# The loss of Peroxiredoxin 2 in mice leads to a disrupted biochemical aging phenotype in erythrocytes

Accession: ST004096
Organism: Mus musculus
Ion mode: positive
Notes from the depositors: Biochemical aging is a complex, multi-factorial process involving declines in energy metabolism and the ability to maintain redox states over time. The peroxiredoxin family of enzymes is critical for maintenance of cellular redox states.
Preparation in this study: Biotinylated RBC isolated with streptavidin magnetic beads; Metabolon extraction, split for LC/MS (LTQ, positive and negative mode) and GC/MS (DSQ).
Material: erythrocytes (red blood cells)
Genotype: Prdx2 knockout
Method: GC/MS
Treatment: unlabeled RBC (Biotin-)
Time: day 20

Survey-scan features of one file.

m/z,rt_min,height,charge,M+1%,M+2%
154.2,12.19,8.4e4,-,-,-
161.0,12.19,7.9e4,-,-,-
171.4,12.19,7.2e4,-,-,-
176.3,12.19,7.0e4,-,-,-
114.1,12.19,6.5e4,-,-,-
131.3,12.20,7.7e4,-,-,-
93.1,12.20,6.7e4,-,-,-
205.0,12.20,6.7e4,-,-,-
298.7,12.21,8.1e4,-,-,-
206.6,12.22,1.7e5,-,-,-
387.2,12.22,1.6e5,-,-,-
388.2,12.22,7.0e4,-,-,-
299.1,12.23,2.9e5,1,31,15
204.2,12.23,1.9e5,-,-,-
129.1,12.23,1.7e5,-,-,-
205.2,12.23,6.8e4,-,-,-
217.2,12.23,9.1e4,-,-,-
74.3,12.23,9.7e4,-,-,-
221.2,12.24,7.2e4,-,-,-
76.0,12.25,7.0e4,-,-,-
91.2,12.25,7.7e4,-,-,-
193.0,12.25,6.6e4,-,-,-
96.1,12.28,8.6e4,-,-,-
205.6,12.28,6.7e4,-,-,-
191.1,12.28,1.2e5,-,-,-
209.1,12.29,1.2e5,1,16,25
146.6,12.30,9.0e4,-,-,-
148.1,12.30,8.6e4,-,-,-
267.0,12.31,7.5e4,-,-,-
93.0,12.33,8.6e4,-,-,-
95.2,12.33,6.8e4,-,-,-
83.1,12.34,6.6e4,-,-,-
204.2,12.35,2.0e5,-,-,-
146.5,12.36,1.5e5,-,-,-
206.5,12.37,1.9e5,-,-,-
298.9,12.39,1.6e5,-,-,-
209.2,12.40,1.2e5,-,-,-
341.0,12.40,6.6e4,-,-,-
71.1,12.40,2.8e5,-,-,-
77.0,12.40,1.8e5,-,-,-
89.4,12.40,1.6e5,-,-,-
69.1,12.40,1.5e5,-,-,-
56.2,12.40,1.2e5,-,-,-
119.1,12.40,1.2e5,-,-,-
85.1,12.40,1.2e5,-,-,-
65.1,12.40,1.1e5,-,-,-
95.9,12.40,1.1e5,-,-,-
117.1,12.40,1.1e5,-,-,-
301.2,12.40,1.0e5,-,-,-
74.2,12.40,9.8e4,-,-,-
106.1,12.40,9.6e4,-,-,-
70.1,12.40,9.2e4,-,-,-
132.0,12.40,8.1e4,-,-,-
115.1,12.40,6.4e4,-,-,-
104.1,12.41,2.8e5,-,-,-
105.1,12.41,2.6e5,-,-,-
78.2,12.41,2.4e5,-,-,-
134.0,12.41,1.4e5,-,-,-
90.1,12.41,1.2e5,-,-,-
79.1,12.41,1.0e5,-,-,-
128.8,12.41,7.0e4,-,-,-
118.2,12.41,6.5e4,-,-,-
68.3,12.41,1.1e5,-,-,-
193.0,12.42,6.7e4,-,-,-
72.0,12.43,6.6e4,-,-,-
148.4,12.46,8.0e4,-,-,-
281.1,12.47,1.9e5,-,-,-
221.2,12.47,1.2e5,-,-,-
96.3,12.48,6.5e4,-,-,-
191.1,12.50,1.2e5,-,-,-
389.2,12.50,9.8e4,-,-,-
93.1,12.50,8.3e4,-,-,-
86.2,12.50,8.1e4,-,-,-
387.2,12.50,2.6e5,1,27,-
205.2,12.50,2.0e5,-,-,-
129.1,12.50,2.0e5,-,-,-
146.3,12.50,1.2e5,-,-,-
315.2,12.50,1.1e5,1,29,-
128.4,12.50,9.2e4,-,-,-
76.0,12.50,8.5e4,-,-,-
103.0,12.50,7.4e4,-,-,-
189.4,12.50,6.7e4,-,-,-
71.0,12.50,6.5e4,-,-,-
217.2,12.50,2.2e5,1,23,20
206.0,12.50,1.0e5,-,-,-
130.2,12.50,7.3e4,-,-,-
192.2,12.50,7.2e4,-,-,-
96.0,12.53,1.1e5,-,-,-
131.1,12.53,9.5e4,-,-,-
66.1,12.53,6.8e4,-,-,-
208.8,12.54,6.5e4,-,-,-
299.9,12.55,8.2e4,-,-,-
203.1,12.56,1.9e5,-,-,-
357.1,12.57,2.3e5,1,31,24
146.1,12.57,1.4e5,-,-,-
96.2,12.57,1.1e5,-,-,-
210.3,12.57,1.0e5,-,-,-
149.1,12.57,1.0e5,-,-,-
192.3,12.57,9.7e4,-,-,-
385.9,12.57,8.1e4,-,-,-
345.2,12.57,7.8e4,1,30,28
193.1,12.57,7.7e4,-,-,-
313.1,12.57,7.6e4,-,-,-
227.1,12.57,7.1e4,-,-,-
270.1,12.57,6.6e4,-,-,-
315.2,12.57,3.5e5,1,20,29
146.6,12.57,2.5e5,-,-,-
133.0,12.57,2.5e5,-,-,-
189.1,12.57,2.3e5,-,-,-
130.1,12.57,2.2e5,-,-,-
128.2,12.57,2.1e5,-,-,-
148.2,12.57,2.0e5,-,-,-
206.2,12.57,2.0e5,-,-,-
271.3,12.57,2.0e5,1,30,-
211.1,12.57,1.9e5,1,12,23
314.1,12.57,1.7e5,-,-,-
298.5,12.57,1.4e5,-,-,-
370.2,12.57,1.2e5,-,-,-
283.2,12.57,1.2e5,-,-,-
243.2,12.57,1.2e5,-,-,-
103.1,12.57,1.1e5,-,-,-
221.2,12.57,1.1e5,-,-,-
201.4,12.57,8.9e4,-,-,-
305.3,12.57,8.7e4,-,-,-
142.2,12.57,8.6e4,-,-,-
71.0,12.57,6.7e4,-,-,-
270.9,12.58,8.6e4,-,-,-
143.2,12.58,7.8e4,-,-,-
190.2,12.58,7.4e4,-,-,-
215.9,12.58,7.1e4,-,-,-
59.1,12.58,6.6e4,-,-,-
119.1,12.58,1.4e5,-,-,-
145.2,12.58,8.4e4,-,-,-
118.4,12.58,7.9e4,-,-,-
116.1,12.58,6.4e4,-,-,-
117.1,12.59,3.1e5,-,-,-
91.1,12.59,2.9e5,-,-,-
93.1,12.59,2.6e5,-,-,-
80.2,12.59,2.1e5,-,-,-
77.0,12.59,2.1e5,-,-,-
67.1,12.59,2.0e5,-,-,-
55.1,12.59,1.9e5,-,-,-
78.1,12.59,1.8e5,-,-,-
92.1,12.59,1.6e5,-,-,-
81.1,12.59,1.5e5,-,-,-
69.0,12.59,1.4e5,-,-,-
106.1,12.59,1.3e5,-,-,-
94.3,12.59,1.3e5,-,-,-
95.2,12.59,1.3e5,-,-,-
120.1,12.59,1.2e5,-,-,-
105.1,12.59,1.0e5,-,-,-
131.2,12.59,1.0e5,-,-,-
66.1,12.59,9.7e4,-,-,-
57.1,12.59,8.7e4,-,-,-
54.2,12.59,6.9e4,-,-,-
132.1,12.59,9.9e4,-,-,-
209.1,12.63,9.4e4,-,-,-
55.9,12.65,9.8e4,-,-,-
128.8,12.65,8.8e4,-,-,-
57.2,12.65,7.1e4,-,-,-
71.1,12.65,6.4e4,-,-,-
67.1,12.65,7.0e4,-,-,-
96.1,12.68,1.3e5,-,-,-
221.2,12.68,7.8e4,-,-,-
149.1,12.69,7.5e4,-,-,-
131.1,12.70,7.9e4,-,-,-
300.2,12.70,7.0e4,-,-,-
72.5,12.70,2.0e5,-,-,-
318.1,12.70,6.8e4,-,-,-
205.3,12.72,7.1e4,-,-,-
281.3,12.73,1.0e5,-,-,-
221.2,12.73,9.8e4,-,-,-
95.2,12.73,7.1e4,-,-,-
191.1,12.75,1.0e5,-,-,-
283.1,12.75,7.0e4,-,-,-
217.2,12.75,1.2e5,-,-,-
387.2,12.75,9.4e4,1,19,-
298.4,12.75,7.8e4,-,-,-
91.1,12.75,6.4e4,-,-,-
131.0,12.76,6.4e4,-,-,-
300.1,12.76,9.1e4,-,-,-
71.9,12.77,7.4e4,-,-,-
190.8,12.78,1.0e5,-,-,-
206.0,12.80,9.8e4,-,-,-
204.2,12.80,9.7e4,-,-,-
146.5,12.80,1.6e5,-,-,-
129.1,12.80,9.2e4,-,-,-
193.2,12.80,7.4e4,-,-,-
299.1,12.80,3.5e5,-,-,-
315.1,12.80,1.9e5,1,24,20
217.3,12.80,1.3e5,-,-,-
387.2,12.80,1.2e5,1,32,-
283.3,12.80,8.4e4,-,-,-
77.1,12.81,9.0e4,-,-,-
131.2,12.81,7.3e4,-,-,-
285.1,12.82,7.4e4,1,27,-
209.1,12.83,1.0e5,-,-,-
93.1,12.84,1.0e5,-,-,-
204.2,12.85,1.8e5,-,-,-
145.5,12.85,8.2e4,-,-,-
245.2,12.85,3.5e5,-,-,-
246.0,12.85,1.2e5,-,-,-
205.3,12.85,1.1e5,-,-,-
72.0,12.85,9.8e4,-,-,-
117.1,12.85,6.4e4,-,-,-
131.1,12.85,7.4e4,-,-,-
77.1,12.87,1.1e5,-,-,-
281.1,12.88,1.7e5,-,-,-
341.2,12.88,8.6e4,1,34,-
221.1,12.88,1.7e5,1,20,17
354.9,12.88,1.1e5,-,-,-
146.2,12.89,1.0e5,-,-,-
96.0,12.89,8.9e4,-,-,-
91.4,12.89,6.5e4,-,-,-
205.3,12.90,6.9e4,-,-,-
129.1,12.90,6.8e4,-,-,-
193.1,12.90,6.5e4,-,-,-
72.6,12.91,2.3e5,-,-,-
340.9,12.92,6.9e4,-,-,-
282.0,12.93,9.4e4,-,-,-
133.0,12.93,9.4e4,-,-,-
148.2,12.94,1.1e5,-,-,-
72.4,12.94,1.7e5,-,-,-
76.8,12.94,7.3e4,-,-,-
341.1,12.94,6.6e4,-,-,-
69.1,12.95,9.6e4,-,-,-
221.1,12.95,7.9e4,-,-,-
298.8,12.96,7.5e4,-,-,-
282.2,12.96,7.0e4,-,-,-
341.2,12.97,7.9e4,-,-,-
96.0,12.98,9.2e4,-,-,-
191.8,12.98,6.4e4,-,-,-
95.2,12.99,6.9e4,-,-,-
205.3,12.99,7.8e4,-,-,-
129.2,12.99,7.4e4,-,-,-
55.1,13.00,8.2e4,-,-,-
193.2,13.01,1.0e5,-,-,-
204.3,13.01,7.6e4,-,-,-
146.2,13.02,9.6e4,-,-,-
341.1,13.02,8.7e4,-,-,-
206.3,13.04,9.1e4,-,-,-
191.2,13.05,1.1e5,-,-,-
96.1,13.05,1.1e5,-,-,-
89.1,13.06,1.1e5,-,-,-
105.1,13.06,3.4e5,-,-,-
104.1,13.06,3.4e5,-,-,-
71.1,13.06,3.2e5,-,-,-
90.0,13.06,2.4e5,-,-,-
69.2,13.06,1.9e5,-,-,-
85.1,13.06,1.9e5,-,-,-
117.2,13.06,1.8e5,-,-,-
78.0,13.06,1.8e5,-,-,-
134.2,13.06,1.5e5,-,-,-
106.1,13.06,1.5e5,-,-,-
56.1,13.06,1.4e5,-,-,-
79.1,13.06,1.3e5,-,-,-
119.2,13.06,1.2e5,-,-,-
103.0,13.06,8.9e4,-,-,-
70.1,13.06,8.3e4,-,-,-
118.3,13.06,7.6e4,-,-,-
134.9,13.06,6.7e4,-,-,-
66.1,13.06,6.5e4,-,-,-
120.2,13.06,6.5e4,-,-,-
133.2,13.07,2.7e5,-,-,-
72.4,13.07,1.6e5,-,-,-
65.1,13.07,1.4e5,-,-,-
77.1,13.07,1.2e5,-,-,-
204.6,13.07,7.1e4,-,-,-
97.3,13.07,7.0e4,-,-,-
81.1,13.07,6.8e4,-,-,-
146.2,13.07,7.0e4,-,-,-
84.1,13.07,6.4e4,-,-,-
221.2,13.07,8.2e4,-,-,-
192.5,13.08,6.7e4,-,-,-
372.2,13.09,2.1e5,1,40,-
373.6,13.09,6.7e4,-,-,-
149.1,13.11,2.3e5,1,18,8
71.2,13.11,8.9e4,-,-,-
70.2,13.11,7.1e4,-,-,-
57.1,13.11,9.3e4,-,-,-
193.1,13.12,7.9e4,-,-,-
177.1,13.13,6.9e4,-,-,-
133.0,13.14,1.3e5,-,-,-
283.1,13.14,7.7e4,-,-,-
280.3,13.14,6.7e4,-,-,-
95.2,13.16,8.2e4,-,-,-
66.1,13.16,6.6e4,-,-,-
79.1,13.16,1.6e5,-,-,-
67.1,13.16,1.3e5,-,-,-
91.1,13.16,1.3e5,-,-,-
72.2,13.16,1.1e5,-,-,-
119.2,13.16,1.1e5,-,-,-
341.1,13.16,9.5e4,-,-,-
117.0,13.16,8.8e4,-,-,-
106.0,13.16,6.5e4,-,-,-
232.2,13.17,6.6e4,1,17,-
78.6,13.17,7.1e4,-,-,-
79.1,13.19,6.5e4,-,-,-
93.1,13.19,7.9e4,-,-,-
282.1,13.20,1.4e5,-,-,-
311.3,13.21,1.6e5,-,-,-
129.1,13.22,1.1e5,-,-,-
341.1,13.22,9.8e4,-,-,-
327.1,13.23,7.1e4,-,-,-
299.3,13.24,1.1e5,-,-,-
221.2,13.25,1.6e5,1,16,14
146.4,13.25,9.0e4,-,-,-
355.0,13.25,8.7e4,1,31,-
57.2,13.26,7.1e4,-,-,-
148.2,13.26,8.4e4,-,-,-
300.3,13.26,6.6e4,-,-,-
66.1,13.26,6.5e4,-,-,-
81.2,13.26,6.8e4,-,-,-
72.3,13.27,1.7e5,-,-,-
206.3,13.27,1.4e5,-,-,-
205.2,13.28,7.1e4,-,-,-
193.1,13.28,8.6e4,-,-,-
74.1,13.29,1.2e5,-,-,-
95.3,13.31,1.1e5,-,-,-
96.1,13.31,1.5e5,-,-,-
146.5,13.33,7.1e4,-,-,-
283.2,13.33,6.9e4,-,-,-
217.3,13.33,6.4e4,-,-,-
206.6,13.34,2.7e5,-,-,-
70.1,13.35,8.0e4,-,-,-
191.1,13.36,1.5e5,-,-,-
209.1,13.36,1.5e5,1,22,-
273.2,13.36,1.1e5,1,14,-
74.1,13.36,1.6e5,-,-,-
548.3,13.36,1.1e5,-,-,-
156.2,13.36,9.9e4,-,-,-
72.4,13.36,2.2e5,-,-,-
132.1,13.36,9.5e4,-,-,-
128.2,13.36,6.8e4,-,-,-
346.3,13.36,6.6e4,-,-,-
72.1,13.37,1.1e5,-,-,-
59.1,13.37,6.6e4,-,-,-
146.3,13.37,7.8e4,-,-,-
77.2,13.38,8.2e4,-,-,-
117.1,13.38,7.2e4,-,-,-
133.0,13.38,1.4e5,-,-,-
280.4,13.40,7.5e4,-,-,-
92.8,13.41,8.3e4,-,-,-
355.1,13.41,6.8e4,-,-,-
267.1,13.41,1.0e5,-,-,-
325.0,13.43,7.4e4,-,-,-
206.5,13.44,1.9e5,-,-,-
221.2,13.44,6.9e4,-,-,-
283.1,13.44,6.8e4,1,31,-
209.2,13.46,8.7e4,-,-,-
55.1,13.47,8.6e4,-,-,-
190.5,13.47,6.4e4,-,-,-
131.0,13.48,7.5e4,-,-,-
193.1,13.48,1.1e5,-,-,-
340.7,13.48,7.1e4,-,-,-
133.4,13.48,7.0e4,-,-,-
281.8,13.49,9.1e4,-,-,-
149.2,13.49,7.1e4,-,-,-
283.1,13.50,7.7e4,-,-,-
205.2,13.51,7.2e4,-,-,-
281.3,13.51,1.6e5,-,-,-
206.0,13.54,1.7e5,-,-,-
133.0,13.55,1.0e5,-,-,-
206.6,13.56,2.6e5,-,-,-
96.5,13.56,6.4e4,-,-,-
148.1,13.58,1.1e5,-,-,-
206.3,13.59,1.6e5,-,-,-
220.5,13.59,1.2e5,-,-,-
355.0,13.59,9.8e4,-,-,-
221.2,13.59,2.0e5,-,-,-
193.1,13.59,8.0e4,-,-,-
341.1,13.60,1.3e5,-,-,-
209.4,13.60,8.8e4,-,-,-
192.0,13.60,6.7e4,-,-,-
146.6,13.60,2.0e5,-,-,-
342.1,13.60,6.6e4,-,-,-
72.3,13.61,1.5e5,-,-,-
95.0,13.61,6.8e4,-,-,-
128.8,13.62,8.7e4,-,-,-
205.3,13.62,6.7e4,-,-,-
267.1,13.63,6.5e4,-,-,-
95.8,13.64,1.0e5,-,-,-
191.1,13.64,1.5e5,-,-,-
55.2,13.64,8.7e4,-,-,-
133.1,13.65,1.0e5,-,-,-
280.5,13.65,8.6e4,-,-,-
429.2,13.66,8.3e4,-,-,-
134.9,13.66,7.1e4,-,-,-
204.2,13.66,6.4e4,-,-,-
74.5,13.66,1.4e5,-,-,-
146.4,13.66,1.1e5,-,-,-
93.1,13.67,8.0e4,-,-,-
326.9,13.67,6.4e4,-,-,-
265.1,13.68,6.6e4,-,-,-
205.8,13.68,1.1e5,-,-,-
117.1,13.68,7.4e4,-,-,-
96.1,13.69,1.1e5,-,-,-
315.1,13.69,7.2e4,-,-,-
377.2,13.69,8.3e4,1,35,-
267.1,13.71,7.9e4,-,-,-
